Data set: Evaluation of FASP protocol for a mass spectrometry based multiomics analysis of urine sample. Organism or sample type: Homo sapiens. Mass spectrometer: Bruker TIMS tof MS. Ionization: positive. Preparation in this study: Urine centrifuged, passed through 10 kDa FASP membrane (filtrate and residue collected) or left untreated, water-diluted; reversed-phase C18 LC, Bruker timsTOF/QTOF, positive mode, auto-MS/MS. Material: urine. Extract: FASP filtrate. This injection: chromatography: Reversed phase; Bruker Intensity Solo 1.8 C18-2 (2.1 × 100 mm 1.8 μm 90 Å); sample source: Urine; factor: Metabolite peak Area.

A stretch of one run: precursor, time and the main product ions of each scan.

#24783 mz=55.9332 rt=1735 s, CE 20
41.959/176|47.799/176|55.933/999

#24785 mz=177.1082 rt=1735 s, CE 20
42.539/999|42.890/999|56.356/999|65.214/999|75.727/999|85.991/999|87.808/999|101.452/999

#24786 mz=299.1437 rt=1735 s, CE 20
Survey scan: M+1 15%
139.072/531|145.917/281|243.967/999|296.326/281

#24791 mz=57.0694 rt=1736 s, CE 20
42.923/999|53.313/999

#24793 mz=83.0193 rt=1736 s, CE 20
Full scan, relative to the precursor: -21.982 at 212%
40.987/999|51.854/264|57.391/264|80.077/264

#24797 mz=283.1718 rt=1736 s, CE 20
41.038/335|41.637/53|42.064/53|45.033/999|50.228/53|50.800/53|57.071/212|60.743/53|76.886/53|83.086/247|95.277/53|112.120/188|118.869/53|133.376/53|167.140/223|182.260/53|191.475/53|198.796/53|231.512/53|236.881/53|249.905/53|259.096/53

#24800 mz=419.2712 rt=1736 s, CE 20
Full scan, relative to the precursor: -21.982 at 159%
41.001/130|104.988/130|131.919/130|173.211/130|195.919/420|213.836/130|225.808/130|245.787/145|253.994/130|302.057/478|310.956/130|327.401/579|359.209/565|373.988/449|387.117/130|419.272/999

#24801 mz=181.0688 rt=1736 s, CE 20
58.957/164|64.001/164|120.144/164|162.896/999

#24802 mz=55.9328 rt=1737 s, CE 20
46.755/999

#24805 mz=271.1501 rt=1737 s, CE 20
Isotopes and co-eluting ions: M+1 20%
106.060/140|121.061/999|150.907/140|188.783/140|190.224/140|214.890/140|239.150/140|254.240/531

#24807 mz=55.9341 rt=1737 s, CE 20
46.624/97|50.130/97|55.934/999

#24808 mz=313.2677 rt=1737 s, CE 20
83.067/191|127.120/191|158.005/191|166.941/744|194.830/191|239.143/999|276.042/191|291.052/191|310.784/191

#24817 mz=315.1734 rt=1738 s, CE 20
53.937/254|65.011/152|73.028/999|133.901/406|195.910/542|209.128/152|231.799/152

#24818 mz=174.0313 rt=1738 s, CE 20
70.021/281|87.102/281|134.899/999|165.832/281

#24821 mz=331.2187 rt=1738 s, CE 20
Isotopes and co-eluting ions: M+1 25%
68.032/147|86.868/147|130.978/999|131.915/442|135.889/147|142.160/147|149.916/802|156.018/688|165.897/590|173.940/147|183.074/147|194.939/622|204.070/147|209.959/393|210.957/720|211.135/147|226.963/786|228.979/852|236.062/917|293.325/147|331.217/786

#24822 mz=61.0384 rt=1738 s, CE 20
44.923/999|55.781/999

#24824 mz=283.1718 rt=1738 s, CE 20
41.044/520|43.017/333|43.053/458|44.013/531|45.033/999|54.529/94|55.054/448|59.234/94|86.425/94|109.161/94|133.082/458|136.751/94|167.018/552|238.939/94|246.994/94|262.075/94

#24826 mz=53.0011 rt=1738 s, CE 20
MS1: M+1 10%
53.003/999

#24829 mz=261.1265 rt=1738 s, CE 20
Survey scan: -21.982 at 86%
49.074/272|125.132/272|154.184/272|168.127/272|195.953/999|199.975/636|211.951/272|218.165/272|252.221/272

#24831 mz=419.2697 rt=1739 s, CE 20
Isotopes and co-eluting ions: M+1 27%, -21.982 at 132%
55.016/145|108.865/145|208.937/145|209.887/709|227.104/145|290.066/145|309.721/145|408.717/145|419.272/999

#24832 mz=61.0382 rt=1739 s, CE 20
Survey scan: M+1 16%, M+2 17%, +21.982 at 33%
46.347/999|46.830/999

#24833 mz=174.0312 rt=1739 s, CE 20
60.848/257|65.386/257|66.743/257|71.309/257|72.443/257|75.905/257|78.468/257|84.401/257|110.558/257|123.896/999|138.362/257|148.155/257|162.766/257

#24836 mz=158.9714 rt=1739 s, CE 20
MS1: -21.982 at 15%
40.986/999|45.144/257|56.963/856|59.830/257|82.392/257|121.073/257|126.444/257|135.407/257

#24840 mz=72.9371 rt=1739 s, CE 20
55.933/999|56.934/246|63.961/63

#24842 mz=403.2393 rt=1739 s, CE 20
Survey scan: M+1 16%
96.064/250|124.079/250|175.173/250|177.170/250|222.022/250|225.046/999|233.999/250|350.079/250|382.240/250|403.239/722

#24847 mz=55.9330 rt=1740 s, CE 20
55.933/999

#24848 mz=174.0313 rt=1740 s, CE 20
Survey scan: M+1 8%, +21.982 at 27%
64.323/187|71.951/999|101.652/187|108.574/187|126.373/187|137.005/187

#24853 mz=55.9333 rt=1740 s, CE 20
40.244/134|40.495/134|47.160/134|53.609/134|55.934/999

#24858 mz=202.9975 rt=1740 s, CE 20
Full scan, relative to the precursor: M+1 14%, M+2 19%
55.567/230|55.934/999|83.078/230|102.478/230|111.220/230|114.348/230|135.757/230|136.355/230|146.099/230|152.572/230|188.392/230

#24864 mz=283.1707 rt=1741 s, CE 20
41.039/225|43.054/412|44.049/412|45.033/999|46.701/56|47.966/56|48.532/56|49.036/56|55.052/162|57.070/306|63.578/56|65.505/56|67.932/56|73.547/56|83.084/262|118.108/62|156.330/56|183.229/56|247.807/56|250.462/56|263.201/56|272.912/56

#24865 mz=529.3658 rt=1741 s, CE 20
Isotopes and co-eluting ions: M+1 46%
71.084/999|154.973/125|179.797/125|195.818/125|200.967/125|226.910/125|248.877/125|310.969/125|315.177/444|326.857/125|361.146/125|377.004/125|410.784/347|412.884/236|482.695/125|512.500/125|513.539/139|514.352/125|516.857/125

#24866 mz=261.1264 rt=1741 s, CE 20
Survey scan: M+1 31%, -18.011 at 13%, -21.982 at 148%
71.983/310|127.975/310|163.103/310|204.135/310|225.053/310|261.127/999

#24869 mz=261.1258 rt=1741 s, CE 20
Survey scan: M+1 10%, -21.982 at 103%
43.984/166|51.939/999|55.061/647|67.054/721|76.982/166|158.850/166|175.107/166|185.986/703|261.128/721

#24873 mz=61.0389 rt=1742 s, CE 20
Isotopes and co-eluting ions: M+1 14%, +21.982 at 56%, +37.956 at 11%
42.569/999|54.419/999|58.041/999

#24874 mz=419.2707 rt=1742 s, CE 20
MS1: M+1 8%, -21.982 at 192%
55.898/155|59.972/155|77.909/155|107.085/896|115.913/155|192.873/810|209.155/155|279.852/155|298.842/155|320.794/155|334.839/155|362.994/155|396.910/482|419.273/999

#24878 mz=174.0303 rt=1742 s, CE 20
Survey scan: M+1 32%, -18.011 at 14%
50.737/999|70.533/999|70.709/999|73.037/999|74.311/999|80.486/999|101.433/999|136.535/999

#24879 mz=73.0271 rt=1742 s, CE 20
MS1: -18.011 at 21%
47.868/237|49.494/237|51.554/237|55.931/999|58.029/237|65.460/237|68.254/237

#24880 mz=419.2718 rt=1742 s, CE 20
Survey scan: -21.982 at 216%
54.050/243|83.020/891|85.100/999|130.976/243|170.820/243|195.023/243|280.125/243|280.799/243|281.337/243|296.797/756|330.802/243|419.269/621

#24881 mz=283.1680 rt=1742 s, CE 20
43.016/373|44.931/63|45.033/999|51.080/63|54.894/63|55.054/260|73.026/345|77.834/63|81.924/63|86.245/63|86.842/63|108.374/63|124.458/63|143.177/63|151.976/63|160.221/63|198.692/63|223.201/478|226.262/63|235.284/63

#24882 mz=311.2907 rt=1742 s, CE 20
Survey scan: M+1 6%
45.033/999|57.066/408|104.049/118|134.978/118|151.038/500|166.184/118|193.133/605|233.871/118

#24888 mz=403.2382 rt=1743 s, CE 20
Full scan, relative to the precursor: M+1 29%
97.856/264|111.990/264|127.031/264|130.146/264|184.151/264|194.128/264|252.236/264|299.138/264|343.930/999|358.314/264|360.895/617|378.880/264

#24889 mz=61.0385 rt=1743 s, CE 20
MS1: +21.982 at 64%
41.720/209|43.493/209|43.983/999|46.219/209|50.052/209|57.108/209

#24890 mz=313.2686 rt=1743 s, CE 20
43.995/128|61.039/999|94.118/128|95.089/128|159.020/557|169.197/128|178.979/357|188.861/128|199.970/128|231.742/128|234.872/128|242.218/128|272.020/128|308.748/128

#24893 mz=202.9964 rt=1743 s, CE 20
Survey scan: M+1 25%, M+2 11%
43.016/680|62.054/191|144.002/999|167.045/191

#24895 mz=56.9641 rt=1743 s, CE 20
91.631/999|110.627/999|130.804/999|184.839/999|197.860/999|211.517/999|249.353/999|267.656/999|274.431/999|279.536/999|289.745/999|308.127/999|322.236/999|325.637/999|342.260/999|359.541/999|374.347/999|390.122/999|411.288/999|450.661/999|469.383/999|482.577/999

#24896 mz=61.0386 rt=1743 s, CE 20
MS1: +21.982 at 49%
46.134/999|47.080/999|59.242/999|61.041/999

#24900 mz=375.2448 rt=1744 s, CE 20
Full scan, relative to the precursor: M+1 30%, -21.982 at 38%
102.007/57|147.841/57|178.047/57|202.038/57|229.222/57|248.733/57|249.103/157|249.790/57|256.915/352|289.138/201|327.833/258|347.918/57|375.246/999

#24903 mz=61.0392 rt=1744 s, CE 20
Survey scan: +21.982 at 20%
61.005/999

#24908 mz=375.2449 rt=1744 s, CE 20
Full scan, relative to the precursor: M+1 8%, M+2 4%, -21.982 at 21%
151.905/35|184.775/35|236.006/35|246.813/35|286.214/35|296.832/145|307.253/35|339.202/149|358.124/35|366.452/35|375.245/999

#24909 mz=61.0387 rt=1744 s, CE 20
43.526/999|55.044/999|56.783/999|58.648/999

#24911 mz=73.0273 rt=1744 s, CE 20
41.712/999|51.592/999|63.953/999

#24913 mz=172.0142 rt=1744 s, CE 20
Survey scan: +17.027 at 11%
65.916/999|67.974/999|140.117/999|167.158/999

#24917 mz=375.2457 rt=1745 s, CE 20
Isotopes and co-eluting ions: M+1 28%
62.072/21|71.084/142|78.101/21|79.114/21|164.918/83|176.864/21|200.251/21|200.876/118|210.052/21|249.887/104|264.748/21|317.861/64|350.367/21|375.245/999

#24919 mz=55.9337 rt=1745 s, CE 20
40.104/67|41.861/67|46.643/67|52.276/67|55.934/999

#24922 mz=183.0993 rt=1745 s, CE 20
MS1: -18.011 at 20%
45.054/999|71.978/999|77.002/999|100.031/999|162.127/999

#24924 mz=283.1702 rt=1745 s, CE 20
43.054/186|43.466/41|44.192/41|45.033/999|55.053/459|57.069/504|60.636/41|67.059/164|67.743/41|71.557/41|75.345/41|75.599/41|82.472/41|83.940/41|118.705/41|125.868/41|175.869/41|187.115/41|210.257/41|212.336/41|215.776/41|243.972/136

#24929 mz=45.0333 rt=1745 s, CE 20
42.201/999

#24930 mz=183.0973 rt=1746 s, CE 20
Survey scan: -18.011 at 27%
53.931/166|55.017/999|68.980/166|74.076/166|105.956/166

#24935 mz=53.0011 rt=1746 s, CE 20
47.495/999

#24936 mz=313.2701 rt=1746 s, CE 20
56.964/874|116.849/187|142.160/187|155.173/187|191.020/999|191.242/187|199.862/520|207.961/187|229.070/187|229.984/187|240.238/687|240.864/187|257.243/853|294.791/187|309.195/187

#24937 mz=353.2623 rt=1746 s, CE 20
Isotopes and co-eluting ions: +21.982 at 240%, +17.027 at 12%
45.032/999|108.885/187|139.114/187|214.227/187|235.277/187|237.810/187|247.070/187|250.002/208|294.913/583|303.860/187|328.217/187|341.411/187

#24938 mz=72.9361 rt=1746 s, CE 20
42.032/579|55.931/999|59.574/158|72.936/736

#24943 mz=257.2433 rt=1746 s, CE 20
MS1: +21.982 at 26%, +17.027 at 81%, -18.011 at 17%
58.972/243|107.085/999|117.935/243|178.077/243|223.100/243
